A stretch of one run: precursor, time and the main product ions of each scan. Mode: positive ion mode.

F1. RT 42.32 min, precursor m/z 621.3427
161.000   5%
224.981   14%
229.057   7%
239.047   13%
281.055   5%
337.164   17%
415.136   100%
433.189   3%
565.310   25%

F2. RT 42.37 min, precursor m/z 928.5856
286.990   100%
287.993   15%
305.000   4%
623.502   10%

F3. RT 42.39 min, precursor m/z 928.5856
286.974   87%
287.951   10%
623.528   100%
624.309   3%
663.580   5%
664.570   11%
671.375   3%
672.366   4%
841.536   4%
883.648   5%

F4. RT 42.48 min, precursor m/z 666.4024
215.143   3%
223.051   4%
227.200   7%
271.206   7%
279.114   9%
281.284   3%
335.176   9%
433.154   6%
453.122   7%
509.185   35%
565.247   12%
621.309   100%

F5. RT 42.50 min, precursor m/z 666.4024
207.175   4%
233.192   3%
291.303   7%
308.250   3%
309.295   93%
310.103   4%
333.217   3%
340.313   7%
409.429   4%
492.532   5%
585.056   6%
621.442   100%
622.364   8%
634.458   3%
635.658   11%

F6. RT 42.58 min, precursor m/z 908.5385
282.948   5%
646.557   10%
647.531   11%
648.503   19%
723.548   100%
724.279   3%

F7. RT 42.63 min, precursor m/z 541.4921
201.118   54%
201.948   15%
268.198   13%
313.215   21%
319.235   19%
367.228   20%
368.258   60%
371.172   20%
412.223   15%
437.537   14%
477.272   14%
481.364   12%
483.361   15%
496.567   44%
497.322   12%
508.221   25%
523.354   100%
524.410   93%

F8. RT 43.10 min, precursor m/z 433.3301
98.984   100%
149.023   37%
208.953   12%
210.950   14%
350.240   4%
416.289   4%

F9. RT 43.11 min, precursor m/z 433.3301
85.119   13%
99.070   6%
127.154   22%
141.026   34%
148.957   25%
208.927   11%
210.950   9%
275.113   75%
289.057   74%
293.171   11%
307.214   14%
318.977   10%
320.873   100%
321.883   7%
322.950   78%
350.286   5%
415.462   6%
416.351   10%

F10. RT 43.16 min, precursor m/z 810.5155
184.058   4%
623.603   11%
624.547   17%
625.564   100%
626.272   4%
712.613   8%
751.641   5%
792.560   4%
793.525   3%

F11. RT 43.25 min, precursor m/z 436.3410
322.868   12%
324.050   4%
324.945   11%
391.240   100%
418.378   7%
419.398   8%

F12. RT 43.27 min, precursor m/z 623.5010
143.064   12%
157.086   8%
169.056   8%
171.151   15%
173.119   9%
183.028   12%
185.014   14%
187.079   10%
196.961   11%
199.064   10%
201.094   11%
211.154   8%
213.088   8%
239.219   20%
297.239   9%
313.214   100%
367.290   19%
623.492   65%

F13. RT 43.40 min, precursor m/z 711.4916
262.280   65%
263.321   73%
303.276   17%
325.311   36%
418.956   20%
481.453   20%
516.036   22%
518.613   26%
526.937   24%
529.653   30%
530.667   50%
531.575   24%
548.396   100%
597.466   20%
625.672   23%
626.885   19%
651.670   17%
693.437   69%

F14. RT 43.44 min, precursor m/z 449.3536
85.074   33%
99.080   24%
100.025   10%
141.097   100%
142.149   64%
143.103   23%
209.076   6%
289.186   24%
290.093   52%
291.129   84%
307.055   27%
308.143   60%
309.208   81%
366.287   8%
392.454   7%
393.145   9%
431.440   38%
432.352   31%

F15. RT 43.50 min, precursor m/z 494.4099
137.048   4%
245.109   3%
265.190   3%
321.059   4%
384.252   3%
416.275   9%
434.369   11%
439.365   5%
448.678   21%
449.458   100%
477.342   11%

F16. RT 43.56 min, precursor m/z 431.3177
170.063   8%
205.980   24%
208.872   4%
226.242   3%
292.257   4%
318.931   44%
320.895   65%
342.986   5%
348.256   50%
349.248   4%
413.336   4%
414.260   100%
415.318   10%

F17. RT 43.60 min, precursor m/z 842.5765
184.087   14%
509.133   4%
514.235   4%
524.561   5%
555.273   4%
621.376   6%
622.504   100%
626.628   5%
634.712   6%
648.270   5%
657.568   6%
662.534   13%
734.702   9%
741.698   6%
786.441   4%
806.685   20%
824.738   43%
825.398   4%

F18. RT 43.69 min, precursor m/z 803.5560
183.976   5%
203.087   5%
219.084   95%
220.091   79%
221.080   11%
560.856   8%
616.989   4%
729.634   6%
730.570   27%
784.436   5%
785.703   31%
786.466   100%
787.311   5%

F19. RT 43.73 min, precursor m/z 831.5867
116.889   6%
118.073   6%
120.966   8%
123.163   6%
137.914   6%
184.073   12%
192.141   7%
207.998   58%
219.173   100%
220.177   83%
242.184   5%
257.313   6%
377.966   6%
646.484   17%
746.741   6%

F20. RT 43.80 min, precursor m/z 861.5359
187.117   5%
227.250   7%
503.534   6%
537.768   5%
547.491   8%
599.760   74%
600.731   38%
601.636   100%
623.432   6%
654.513   4%
657.591   3%
663.378   4%
676.962   10%
761.480   6%
763.501   44%
805.281   9%
843.609   16%

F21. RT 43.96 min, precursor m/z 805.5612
117.931   6%
183.031   6%
184.073   100%
185.077   13%
261.192   6%
263.799   5%
268.068   6%
285.973   5%
296.074   6%
307.977   6%
358.303   6%
380.113   6%
381.387   5%
382.368   6%
424.281   6%
507.334   5%
610.942   6%
630.651   6%

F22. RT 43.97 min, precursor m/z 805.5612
183.986   12%
219.124   5%
241.146   15%
261.999   6%
370.219   66%
371.866   7%
586.724   8%
588.412   100%
589.418   9%
605.534   4%
620.557   5%
638.542   5%
664.600   10%
681.540   6%
687.568   4%
737.805   5%
787.681   30%
788.636   4%

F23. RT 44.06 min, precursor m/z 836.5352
649.619   10%
650.760   11%
651.578   100%
738.701   5%

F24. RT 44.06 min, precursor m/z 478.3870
97.065   3%
149.023   17%
180.038   12%
181.042   5%
206.052   5%
207.057   5%
235.080   35%
236.084   30%
281.200   3%
379.276   10%
440.374   6%
460.334   100%
461.317   13%

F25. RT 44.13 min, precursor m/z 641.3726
189.245   16%
194.974   40%
341.363   52%
365.235   26%
383.314   35%
426.993   17%
443.346   17%
463.409   32%
483.589   30%
509.522   14%
578.521   100%
579.122   15%
580.460   17%
596.358   50%
605.453   13%
614.446   26%
623.632   69%
624.504   42%

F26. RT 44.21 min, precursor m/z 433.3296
98.984   100%
149.023   7%
208.953   23%
210.950   31%
212.947   3%
320.919   6%
322.915   5%

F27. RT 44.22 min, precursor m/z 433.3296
121.097   26%
148.991   18%
167.082   13%
245.246   18%
275.293   15%
321.012   100%
321.966   82%
322.888   57%
323.985   39%
344.973   6%
375.158   13%
377.293   12%
415.443   19%

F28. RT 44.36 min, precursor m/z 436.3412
121.000   13%
155.113   5%
171.159   5%
172.117   18%
177.200   8%
218.124   5%
251.279   15%
322.925   25%
391.275   100%
400.396   16%
406.349   14%
419.365   41%

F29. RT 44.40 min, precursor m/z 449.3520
85.084   22%
99.122   20%
100.070   7%
137.179   4%
141.005   73%
142.138   61%
143.056   21%
149.129   3%
167.095   3%
259.185   4%
289.079   36%
290.133   84%
291.173   100%
307.249   15%
308.272   31%
309.236   50%
431.379   16%
432.107   5%

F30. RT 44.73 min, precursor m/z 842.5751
320.186   55%
418.243   24%
463.171   28%
513.224   100%
538.593   36%
602.484   18%
622.445   38%
731.508   58%
824.505   91%

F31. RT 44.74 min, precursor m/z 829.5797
183.978   40%
206.041   40%
219.180   55%
489.191   30%
516.971   43%
543.000   38%
556.277   47%
561.607   25%
564.025   21%
643.193   16%
644.611   38%
688.738   34%
742.471   92%
744.210   38%
769.646   100%
770.619   33%
811.685   62%
812.629   14%

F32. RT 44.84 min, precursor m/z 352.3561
264.184   100%

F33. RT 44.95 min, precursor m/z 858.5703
95.085   4%
110.021   4%
120.966   23%
184.073   21%
206.765   4%
207.998   100%
209.002   11%
210.001   8%
254.941   3%
393.873   3%
467.960   4%
612.907   4%
651.525   14%
669.845   4%
672.505   6%
673.510   30%
709.878   4%
771.037   4%

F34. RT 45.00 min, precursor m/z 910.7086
283.027   13%
284.042   6%
285.065   7%
626.531   3%
628.650   10%
647.620   6%
648.586   30%
649.567   32%
650.581   56%
725.621   100%
892.738   3%

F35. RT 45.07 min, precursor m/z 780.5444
184.046   100%
185.166   40%
186.114   5%
264.295   6%
520.439   19%
582.191   11%
639.605   13%
680.851   11%
682.722   9%
683.343   9%
720.260   26%

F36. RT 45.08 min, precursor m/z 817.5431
107.049   4%
163.111   10%
184.073   30%
219.174   100%
308.128   4%
364.186   3%
470.227   16%
482.225   4%
576.269   9%

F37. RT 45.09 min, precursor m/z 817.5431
219.175   29%
397.237   3%
526.380   7%
576.365   8%
632.300   43%
688.355   51%
743.384   5%
744.458   100%
799.910   4%

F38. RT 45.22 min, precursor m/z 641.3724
309.191   14%
339.401   69%
341.307   100%
383.249   11%
395.357   47%
439.398   8%
487.544   38%
535.533   31%
624.684   80%

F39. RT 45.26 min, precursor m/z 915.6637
221.158   32%
469.480   27%
544.370   15%
545.396   6%
633.140   11%
651.635   29%
655.634   30%
731.640   22%
750.736   8%
771.482   34%
870.706   22%
897.644   60%
898.572   100%

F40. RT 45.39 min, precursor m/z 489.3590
206.071   4%
208.003   7%
350.352   33%
351.333   4%
388.243   8%
406.295   21%
471.395   53%
472.389   100%
473.431   14%

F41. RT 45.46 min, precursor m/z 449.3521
85.118   10%
99.040   12%
141.061   61%
142.099   51%
143.128   8%
149.001   4%
289.126   36%
290.107   100%
291.205   99%
307.218   4%
308.204   14%
309.160   20%
313.250   13%
404.396   10%
431.403   10%

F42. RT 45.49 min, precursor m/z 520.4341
237.181   6%
238.060   8%
296.288   7%
299.173   6%
326.302   13%
388.994   13%
408.285   9%
414.119   18%
433.414   6%
439.095   13%
457.250   7%
466.422   10%
475.299   10%
488.279   12%
500.019   11%
502.411   100%
503.375   71%
504.132   14%

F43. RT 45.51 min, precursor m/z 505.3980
181.031   9%
197.103   4%
393.303   3%
399.124   6%
405.301   9%
406.438   13%
411.378   6%
415.001   12%
429.302   9%
460.476   100%
463.426   10%
470.494   7%
473.304   10%
487.465   75%
488.325   31%
489.117   13%

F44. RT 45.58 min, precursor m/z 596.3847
383.140   10%
439.203   100%
495.265   62%
551.328   13%

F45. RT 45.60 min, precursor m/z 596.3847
156.932   14%
359.210   8%
471.344   18%
551.307   100%
578.593   45%
579.381   28%

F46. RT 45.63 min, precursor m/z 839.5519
509.300   22%
535.157   38%
555.403   55%
670.618   46%
765.705   24%
784.350   21%
821.806   100%
829.426   25%

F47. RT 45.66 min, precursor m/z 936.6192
420.184   18%
441.222   17%
501.384   19%
626.676   22%
632.509   22%
698.453   21%
750.414   24%
816.640   100%
817.771   22%
818.611   21%
849.612   32%
851.437   19%
860.644   49%
876.619   43%
877.620   28%
878.844   33%
918.658   96%
919.919   44%

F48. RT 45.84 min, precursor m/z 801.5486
184.146   80%
213.068   21%
312.255   47%
399.268   46%
492.169   21%
645.469   77%
717.192   26%
729.589   100%
741.448   30%
784.374   58%

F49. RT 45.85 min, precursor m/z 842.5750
184.140   5%
218.001   6%
446.358   4%
478.440   3%
524.751   4%
625.552   6%
657.679   5%
663.352   5%
701.508   8%
717.556   9%
718.558   100%
738.781   5%
744.580   3%
783.488   41%
784.141   5%
785.301   3%
824.635   30%
825.634   9%

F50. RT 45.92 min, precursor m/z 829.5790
123.988   6%
170.979   6%
178.971   19%
184.073   99%
219.174   100%
289.266   7%
460.551   6%
492.074   7%
616.335   6%
623.471   6%
646.485   20%
673.525   11%
688.495   27%
715.796   7%
723.396   7%
742.444   74%

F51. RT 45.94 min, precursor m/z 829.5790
518.374   8%
601.755   11%
644.423   6%
651.588   6%
662.283   6%
673.594   36%
688.603   25%
705.455   12%
706.568   8%
724.643   6%
731.636   8%
740.477   7%
741.481   9%
742.470   100%
770.426   49%
771.383   10%
786.536   35%
811.543   17%

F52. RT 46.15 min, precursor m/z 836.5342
184.124   5%
385.284   3%
509.220   4%
649.661   8%
650.678   8%
651.557   100%
653.344   3%
690.621   4%
695.602   8%
738.610   26%
749.449   20%
750.425   7%
818.603   21%

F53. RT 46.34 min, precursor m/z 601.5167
147.032   3%
175.195   3%
189.145   5%
229.145   3%
239.225   7%
261.193   3%
269.304   4%
271.273   9%
289.277   7%
313.318   9%
319.228   5%
327.217   7%
345.278   51%
509.569   5%
527.511   3%
545.610   5%
583.874   4%
601.510   100%

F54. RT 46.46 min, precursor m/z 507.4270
461.498   10%
462.445   100%
489.438   20%
490.496   5%

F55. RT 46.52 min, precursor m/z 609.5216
145.099   36%
156.956   4%
165.078   15%
199.213   50%
227.226   25%
235.937   20%
243.231   17%
281.174   15%
341.415   100%
352.315   21%
371.310   52%
379.456   17%
385.289   24%
447.370   19%
494.571   24%
520.396   20%
551.539   28%
565.563   33%

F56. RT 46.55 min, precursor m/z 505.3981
206.110   4%
216.095   5%
277.269   10%
390.350   5%
403.366   6%
405.709   5%
407.223   6%
422.257   4%
431.296   4%
442.427   21%
446.268   6%
460.410   100%
461.676   4%
470.906   8%
473.435   10%
478.428   10%
487.426   54%
488.391   21%

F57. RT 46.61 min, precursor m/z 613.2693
215.171   17%
327.394   100%
358.311   10%
485.310   9%
557.350   13%
568.856   6%
595.492   7%

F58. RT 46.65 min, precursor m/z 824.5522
183.990   91%
218.035   16%
263.176   18%
341.202   15%
368.070   18%
400.406   21%
412.327   20%
482.318   20%
498.354   16%
652.706   18%
683.340   21%
701.509   39%
726.680   22%
748.650   19%
765.470   57%
792.577   32%
806.536   100%
815.500   27%

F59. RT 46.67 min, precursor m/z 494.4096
164.053   12%
167.938   25%
266.300   15%
300.056   19%
315.285   21%
395.313   13%
400.400   24%
409.429   66%
419.292   5%
422.458   10%
433.293   57%
439.388   14%
450.213   26%
476.410   100%

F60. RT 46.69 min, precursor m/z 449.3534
149.023   100%
150.026   79%
151.028   27%
210.019   6%
277.294   5%
374.900   8%
421.723   6%
431.398   7%
449.359   17%

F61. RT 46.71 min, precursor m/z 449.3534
86.108   4%
99.113   19%
141.134   69%
142.080   38%
143.140   11%
149.122   4%
150.037   7%
289.003   32%
290.193   84%
291.220   100%
309.152   16%
379.377   7%
391.130   6%
393.385   7%
405.459   6%
429.505   4%
432.292   8%
440.359   5%

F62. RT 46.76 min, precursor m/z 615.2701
239.114   24%
240.220   8%
241.266   3%
340.085   3%
342.060   11%
570.215   9%
597.083   5%
598.182   100%

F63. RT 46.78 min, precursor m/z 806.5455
183.958   100%
184.978   19%
186.026   5%
370.132   5%
546.570   3%
588.367   11%
621.517   16%
639.558   5%
665.565   28%
719.468   4%
726.626   5%
788.623   19%

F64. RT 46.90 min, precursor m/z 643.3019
211.233   12%
295.231   40%
303.085   36%
309.809   17%
341.265   31%
343.261   17%
351.303   24%
365.145   71%
485.373   10%
525.477   30%
555.321   60%
567.297   48%
586.872   100%
600.959   24%
613.767   25%
624.914   39%
625.529   45%

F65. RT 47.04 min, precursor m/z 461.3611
113.123   4%
141.058   100%
155.099   32%
289.220   75%
303.031   59%
307.187   55%
321.258   36%
405.314   3%
429.492   6%
443.462   7%
444.315   7%

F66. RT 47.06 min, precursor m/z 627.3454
156.998   7%
157.941   8%
163.178   6%
177.166   7%
201.248   10%
267.257   8%
270.339   14%
289.194   13%
303.294   6%
307.043   6%
339.344   38%
340.360   54%
341.403   100%
342.392   19%
343.363   14%
344.376   7%
393.465   6%
553.619   17%

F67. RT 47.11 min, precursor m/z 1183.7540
547.277   25%
576.498   28%
783.769   43%
798.591   28%
808.943   44%
818.709   24%
877.649   100%
904.530   86%
940.781   40%
1003.565   40%
1007.689   24%
1067.003   67%
1098.278   40%
1123.481   34%
1147.982   56%
1160.801   36%
1165.821   71%
1171.078   33%

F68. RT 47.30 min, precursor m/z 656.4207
161.095   4%
375.376   6%
598.504   6%
611.435   100%
612.302   7%
638.854   10%

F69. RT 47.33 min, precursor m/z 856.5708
183.997   39%
185.019   10%
186.082   3%
207.975   11%
649.627   13%
671.547   100%
758.626   13%
769.517   54%

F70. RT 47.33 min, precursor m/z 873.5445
95.085   5%
126.832   4%
184.073   100%
185.077   10%
202.949   4%
264.268   37%
265.270   19%
269.227   6%
327.288   20%
343.262   8%
397.274   4%
426.377   5%
428.205   5%
474.943   4%
604.341   5%
613.520   5%
619.679   4%

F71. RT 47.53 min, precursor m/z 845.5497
208.026   32%
218.010   19%
243.020   22%
390.042   18%
461.303   37%
548.393   22%
585.703   56%
598.550   23%
638.572   18%
647.462   20%
660.660   100%
689.694   27%
758.526   98%
785.585   20%
807.543   25%
818.648   22%
827.974   18%
828.723   20%

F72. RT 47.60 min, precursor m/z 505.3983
109.144   3%
120.951   10%
255.165   6%
281.058   3%
283.108   8%
341.172   3%
343.141   8%
404.340   4%
407.237   7%
437.240   4%
487.558   100%
488.561   17%

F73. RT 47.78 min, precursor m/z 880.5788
184.020   100%
373.154   9%
487.328   13%
530.422   6%
550.548   4%
552.358   58%
553.235   11%
570.549   4%
695.557   61%
735.792   7%
791.833   5%
792.707   6%
793.629   82%
837.593   7%
838.610   8%

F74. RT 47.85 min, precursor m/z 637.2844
313.132   4%
327.348   11%
369.273   7%
371.104   65%
393.244   4%
449.151   48%
450.232   13%
525.278   8%
581.338   100%
619.723   5%

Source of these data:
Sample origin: Mus musculus
Instrument: LTQ Orbitrap Velos
Time: 2 days
Strain: C57BL/6J
Method: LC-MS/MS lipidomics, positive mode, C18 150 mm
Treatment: mock (PBS)
Material: brain cortex
Extract: MPLEx chloroform/methanol, lipid phase
Title: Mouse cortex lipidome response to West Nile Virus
